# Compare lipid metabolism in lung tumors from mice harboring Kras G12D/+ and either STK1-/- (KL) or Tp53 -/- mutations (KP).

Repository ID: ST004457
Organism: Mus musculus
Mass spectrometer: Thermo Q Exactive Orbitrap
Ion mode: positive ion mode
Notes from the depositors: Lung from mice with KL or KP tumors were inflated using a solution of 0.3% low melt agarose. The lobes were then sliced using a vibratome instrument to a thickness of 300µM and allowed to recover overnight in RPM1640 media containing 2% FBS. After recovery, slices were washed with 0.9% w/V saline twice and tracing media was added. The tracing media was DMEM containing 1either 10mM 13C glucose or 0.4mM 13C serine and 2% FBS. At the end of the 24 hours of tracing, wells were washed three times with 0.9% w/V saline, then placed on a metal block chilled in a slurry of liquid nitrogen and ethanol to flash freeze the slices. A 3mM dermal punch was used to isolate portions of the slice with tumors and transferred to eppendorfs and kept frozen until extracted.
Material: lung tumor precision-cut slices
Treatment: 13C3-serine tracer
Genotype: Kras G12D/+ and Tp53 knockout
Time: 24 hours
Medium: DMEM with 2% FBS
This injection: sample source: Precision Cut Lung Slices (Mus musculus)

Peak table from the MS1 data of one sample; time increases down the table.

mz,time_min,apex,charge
742.537,12.71,8.8e5,-
1561.224,12.71,7.3e5,-
1607.217,12.71,6.8e5,-
687.495,12.71,6.4e5,-
839.694,12.71,6.3e5,-
1508.198,12.72,4.3e6,1
665.513,12.72,3.3e6,1
870.621,12.72,1.6e6,-
1580.197,12.72,1.2e6,-
1521.232,12.72,8.3e5,-
1562.152,12.72,7.7e5,1
858.794,12.72,7.0e5,-
1538.152,12.72,3.9e6,1
1134.787,12.72,2.2e6,1
936.749,12.72,8.7e5,-
1532.160,12.72,8.7e5,1
1528.110,12.73,3.6e6,1
812.654,12.73,2.9e6,-
1496.162,12.73,2.7e6,1
1464.135,12.73,2.3e6,1
1522.118,12.73,1.6e6,1
1549.196,12.73,1.6e6,-
1556.199,12.74,5.6e6,1
812.543,12.74,2.2e6,-
796.581,12.74,2.0e6,-
648.506,12.74,9.3e5,-
823.666,12.74,9.1e5,-
862.821,12.74,8.3e5,-
1562.208,12.74,7.8e5,-
579.534,12.74,7.7e5,-
1482.179,12.75,2.9e6,-
703.574,12.75,1.6e6,-
1534.208,12.75,1.5e6,1
1565.170,12.75,1.3e6,-
822.657,12.75,1.1e6,-
1581.202,12.75,1.0e6,1
1536.134,12.75,7.8e5,-
575.503,12.75,7.7e5,-
820.585,12.76,3.7e6,1
802.574,12.76,1.6e6,-
1529.168,12.76,1.0e6,-
913.831,12.76,6.4e5,-
1495.187,12.76,6.3e5,-
774.540,12.77,6.3e6,1
611.539,12.77,2.9e6,1
1490.151,12.77,2.3e6,1
690.543,12.77,1.3e6,-
855.784,12.77,1.1e6,-
792.647,12.77,8.7e5,-
1480.110,12.78,4.0e6,1
1601.229,12.78,1.8e6,1
871.624,12.78,1.1e6,-
1470.127,12.78,7.8e5,1
1476.078,12.78,6.6e5,1
824.643,12.79,2.8e6,-
800.556,12.79,1.4e6,-
816.587,12.79,9.6e5,-
854.719,12.79,8.7e5,-
815.553,12.79,8.2e5,-
926.729,12.79,8.2e5,-
623.503,12.79,1.5e6,-
716.594,12.79,1.1e6,-
1591.184,12.79,9.2e5,-
815.695,12.79,9.0e5,-
587.539,12.79,6.6e5,-
1540.165,12.80,4.4e6,1
641.513,12.80,4.4e6,1
541.482,12.80,2.6e6,1
1483.126,12.80,1.4e6,-
624.506,12.80,1.2e6,-
1508.130,12.80,1.1e6,-
850.630,12.80,9.9e5,1
803.576,12.80,9.4e5,-
854.780,12.80,9.0e5,-
1494.184,12.80,8.9e5,-
723.599,12.80,6.5e5,-
782.650,12.81,2.3e6,1
1600.223,12.81,1.7e6,-
563.464,12.81,1.7e6,-
811.748,12.81,1.2e6,-
596.524,12.81,9.9e5,-
825.646,12.81,8.5e5,-
910.821,12.82,2.8e6,-
735.608,12.82,2.3e6,-
1583.218,12.82,1.7e6,-
928.734,12.82,1.4e6,-
1518.175,12.82,1.4e6,1
807.634,12.82,1.1e6,-
888.707,12.82,1.0e6,-
836.543,12.82,9.6e5,-
838.691,12.82,8.3e5,-
598.603,12.82,8.0e5,-
1547.241,12.82,7.7e5,-
617.513,12.83,4.5e6,-
1498.120,12.83,3.9e6,1
613.555,12.83,1.4e6,1
1508.160,12.83,1.1e6,-
1510.165,12.83,7.3e5,-
944.709,12.83,7.1e5,-
697.365,12.84,4.7e6,1
1584.232,12.84,2.9e6,1
1592.190,12.84,7.3e5,-
734.605,12.85,4.1e6,-
599.503,12.85,4.0e6,1
606.553,12.85,2.8e6,-
1474.119,12.85,1.9e6,1
1566.181,12.85,1.4e6,1
893.777,12.85,6.4e5,-
1500.133,12.86,6.8e6,1
780.581,12.86,3.6e6,-
618.517,12.86,1.9e6,-
1509.164,12.86,1.1e6,-
1534.176,12.86,7.4e6,1
1560.232,12.86,2.7e6,1
574.555,12.86,2.6e6,1
1522.174,12.86,2.1e6,1
1524.135,12.86,2.0e6,1
758.650,12.86,8.8e5,1
1611.250,12.86,7.9e5,-
592.566,12.87,2.6e6,1
1564.222,12.87,1.3e6,-
1589.232,12.87,6.4e5,1
731.578,12.88,7.2e6,-
1626.240,12.88,3.9e6,1
1573.262,12.88,2.5e6,1
1565.232,12.88,2.1e6,-
1542.142,12.88,2.0e6,1
758.605,12.88,2.0e6,1
607.556,12.88,7.9e5,-
1559.179,12.88,6.8e5,-
646.613,12.88,6.3e5,-
766.610,12.89,5.6e6,1
716.558,12.89,5.5e6,1
790.654,12.89,4.5e6,1
860.613,12.89,1.3e6,-
1598.208,12.89,9.6e5,-
628.602,12.89,9.1e5,-
1554.222,12.89,8.9e5,-
826.571,12.89,7.8e5,-
769.621,12.90,5.7e6,1
1551.156,12.90,8.4e5,-
1622.329,12.91,6.4e6,1
1557.231,12.91,4.9e6,1
1649.293,12.91,2.5e6,1
1584.186,12.91,2.3e6,1
655.565,12.91,1.5e6,-
1566.237,12.91,1.5e6,1
732.579,12.91,9.7e5,-
1356.908,12.91,8.4e5,1
1545.230,12.92,9.7e5,-
805.679,12.93,1.6e6,-
1607.242,12.93,1.5e6,1
1563.221,12.93,1.1e6,-
724.563,12.93,9.4e5,1
708.556,12.93,2.6e6,1
946.718,12.93,2.6e6,1
802.676,12.93,2.1e6,1
818.566,12.93,1.3e6,1
849.627,12.94,9.4e5,-
1546.233,12.94,9.1e5,-
829.647,12.94,6.3e5,-
782.595,12.95,1.2e6,-
816.682,12.95,1.2e6,-
1625.291,12.95,1.1e6,-
806.682,12.95,7.3e5,-
767.577,12.96,2.8e6,-
740.522,12.96,1.7e6,-
749.530,12.96,1.5e6,-
704.577,12.96,1.1e6,-
862.822,12.96,9.3e5,-
795.629,12.96,8.8e5,-
1339.882,12.97,4.4e6,1
570.572,12.97,4.4e6,1
835.656,12.97,2.1e6,1
790.574,12.97,1.3e6,1
772.695,12.97,1.0e6,-
1136.803,12.97,8.5e5,1
622.540,12.97,6.4e5,-
1076.844,12.97,6.2e5,-
567.498,12.98,3.1e6,1
589.480,12.98,2.6e6,1
820.584,12.98,1.8e6,1
770.559,12.98,1.0e6,-
1603.244,12.98,8.5e5,-
1361.864,12.98,8.3e5,-
938.662,12.98,6.3e5,-
972.734,13.00,6.3e6,1
618.581,13.00,4.6e6,1
600.571,13.00,4.6e6,1
862.631,13.00,4.3e6,1
666.639,13.00,2.4e6,1
826.631,13.00,2.1e6,1
1626.295,13.00,7.3e5,1
742.610,13.00,7.1e5,-
960.894,13.00,7.0e5,-
740.557,13.00,6.6e5,-
741.525,13.00,6.3e5,-
954.723,13.00,6.3e5,-
758.710,13.00,7.3e6,1
642.517,13.00,4.2e6,1
663.495,13.00,3.8e6,-
760.621,13.00,2.5e6,1
911.825,13.00,2.1e6,-
785.588,13.00,1.3e6,-
696.613,13.00,1.2e6,1
612.592,13.00,9.5e5,-
917.053,13.00,8.9e5,2
858.794,13.00,6.9e5,-
929.835,13.01,4.1e6,-
886.766,13.01,1.9e6,1
573.487,13.01,7.4e5,-
848.628,13.01,7.2e5,-
623.503,13.02,4.0e6,1
882.754,13.02,1.8e6,1
810.637,13.02,9.3e5,-
840.574,13.02,8.8e5,-
512.197,13.02,8.0e5,-
679.469,13.02,6.8e5,-
616.529,13.03,3.5e6,1
664.498,13.03,1.6e6,-
914.663,13.04,3.1e6,1
837.618,13.04,2.4e6,-
804.625,13.04,8.2e5,-
1021.804,13.04,7.1e5,-
928.832,13.05,6.2e6,-
791.562,13.05,4.0e6,-
580.566,13.05,1.4e6,1
800.643,13.05,9.6e5,-
1628.255,13.05,8.4e5,1
812.543,13.06,3.1e6,1
888.647,13.06,2.4e6,1
562.555,13.06,1.8e6,1
756.701,13.06,7.0e5,-
836.614,13.06,4.1e6,-
885.763,13.06,2.8e6,-
847.624,13.06,2.7e6,-
930.841,13.06,2.2e6,-
866.713,13.06,1.5e6,-
837.547,13.06,8.4e5,-
978.848,13.07,1.8e6,1
834.682,13.07,7.6e5,1
856.787,13.07,7.4e5,-
742.574,13.08,1.7e6,-
807.573,13.08,8.8e5,-
864.707,13.09,6.3e6,1
846.620,13.09,4.6e6,-
848.652,13.09,3.0e6,1
757.593,13.09,2.5e6,-
854.719,13.09,2.0e6,1
975.742,13.09,1.0e6,1
868.604,13.09,6.3e5,-
639.495,13.10,7.1e6,1
823.603,13.10,5.3e6,1
758.221,13.10,4.8e6,1
804.590,13.10,3.5e6,1
851.709,13.10,2.1e6,1
976.805,13.10,1.9e6,-
782.650,13.10,1.5e6,1
1020.800,13.10,1.1e6,-
531.462,13.10,9.3e5,-
655.469,13.10,8.7e5,1
645.557,13.10,8.3e5,-
781.629,13.10,8.0e5,-
859.666,13.10,7.5e5,-
818.589,13.10,7.0e5,-
1023.810,13.11,1.4e6,1
853.777,13.11,1.1e6,-
815.552,13.11,7.6e5,-
952.832,13.11,6.4e5,-
743.577,13.11,6.4e5,-
689.644,13.12,1.5e6,1
934.821,13.12,1.4e6,-
812.750,13.12,8.9e5,-
868.723,13.12,8.3e5,-
756.590,13.13,4.9e6,-
812.687,13.13,2.3e6,-
981.865,13.13,1.8e6,-
796.665,13.13,1.1e6,1
876.777,13.13,1.0e6,-
867.683,13.13,9.2e5,-
878.683,13.13,8.1e5,-
648.628,13.13,7.7e5,-
641.501,13.13,7.6e5,-
752.675,13.13,6.8e5,-
839.553,13.13,6.4e5,-
730.538,13.13,6.2e5,-
537.487,13.13,5.5e6,-
810.681,13.13,4.9e6,-
872.636,13.13,3.2e6,-
770.650,13.13,9.5e5,-
855.783,13.13,8.1e5,-
622.540,13.13,7.2e5,-
820.738,13.13,6.5e5,-
572.524,13.14,2.4e6,1
783.599,13.14,1.0e6,-
928.734,13.15,4.8e6,1
666.579,13.15,4.0e6,1
640.602,13.15,4.0e6,-
931.841,13.15,3.9e6,1
768.589,13.15,3.3e6,-
926.728,13.15,2.5e6,1
631.469,13.15,1.8e6,1
944.709,13.15,1.7e6,-
689.511,13.15,1.6e6,1
948.734,13.15,1.5e6,1
821.650,13.15,1.4e6,-
982.866,13.15,8.1e5,-
886.628,13.15,7.0e5,-
764.522,13.15,7.0e5,-
966.805,13.15,6.8e5,-
798.601,13.16,4.4e6,1
667.529,13.16,2.5e6,1
857.710,13.16,2.2e6,1
538.491,13.16,2.0e6,-
808.739,13.16,1.6e6,-
649.518,13.16,1.6e6,1
792.698,13.16,1.5e6,-
811.748,13.16,1.4e6,-
854.706,13.16,1.4e6,1
878.719,13.16,1.3e6,-
756.552,13.16,1.3e6,-
1030.878,13.16,8.1e5,-
1193.824,13.16,8.0e5,-
810.637,13.16,7.8e5,-
914.722,13.16,7.3e5,-
694.598,13.16,7.1e5,-
975.802,13.17,5.8e6,-
706.575,13.17,2.6e6,1
843.656,13.17,1.3e6,-
953.789,13.17,6.9e5,-
925.725,13.19,3.4e6,-
809.742,13.19,1.0e6,-
1000.815,13.19,6.3e5,-
941.699,13.20,1.3e6,-
1177.829,13.20,1.1e6,1
935.824,13.20,1.1e6,-
978.750,13.20,9.6e5,-
840.707,13.20,2.6e6,-
641.605,13.20,1.7e6,-
1122.773,13.20,1.4e6,1
788.543,13.20,1.3e6,-
1029.867,13.20,1.1e6,-
992.758,13.20,1.0e6,1
1341.896,13.20,8.3e5,1
965.801,13.20,7.9e5,-
1005.867,13.20,6.7e5,-
914.663,13.21,4.2e6,1
872.616,13.21,1.7e6,1
974.751,13.21,1.3e6,-
589.555,13.21,1.2e6,1
884.804,13.21,8.1e5,1
942.703,13.22,8.9e5,-
910.689,13.22,8.1e5,-
804.639,13.23,1.1e6,-
945.711,13.23,9.2e5,-
879.722,13.23,7.4e5,-
620.597,13.24,2.2e6,-
1510.157,13.24,1.1e6,1
1460.142,13.24,9.8e5,1
975.753,13.24,9.7e5,1
643.529,13.25,7.1e6,1
665.511,13.25,2.7e6,1
980.863,13.25,2.1e6,-
802.572,13.25,1.8e6,1
621.600,13.25,1.5e6,1
765.679,13.25,1.2e6,-
834.753,13.25,1.1e6,-
1031.879,13.25,8.4e5,-
875.710,13.25,7.4e5,-
625.519,13.26,3.6e6,1
956.864,13.26,3.0e6,-
960.734,13.26,1.2e6,1
819.693,13.26,6.8e5,1
793.570,13.27,1.2e6,-
710.571,13.27,4.0e6,1
698.254,13.27,3.0e6,1
764.675,13.27,2.4e6,-
806.604,13.27,2.3e6,-
1136.803,13.27,2.0e6,1
1028.864,13.27,1.2e6,-
837.764,13.27,1.1e6,-
618.545,13.27,1.1e6,-
666.545,13.27,1.0e6,-
608.527,13.27,9.5e5,-
997.804,13.27,7.0e5,-
806.647,13.28,4.0e6,1
598.540,13.28,2.1e6,1
927.801,13.28,1.9e6,-
626.571,13.28,1.2e6,-
1004.863,13.28,9.1e5,-
567.528,13.28,7.7e5,-
604.602,13.29,2.6e6,1
904.735,13.29,9.5e5,-
898.653,13.29,8.6e5,-
641.511,13.30,4.1e6,1
775.667,13.30,2.6e6,1
563.503,13.30,2.1e6,1
1277.353,13.30,1.6e6,1
622.614,13.30,1.4e6,1
846.636,13.30,1.4e6,1
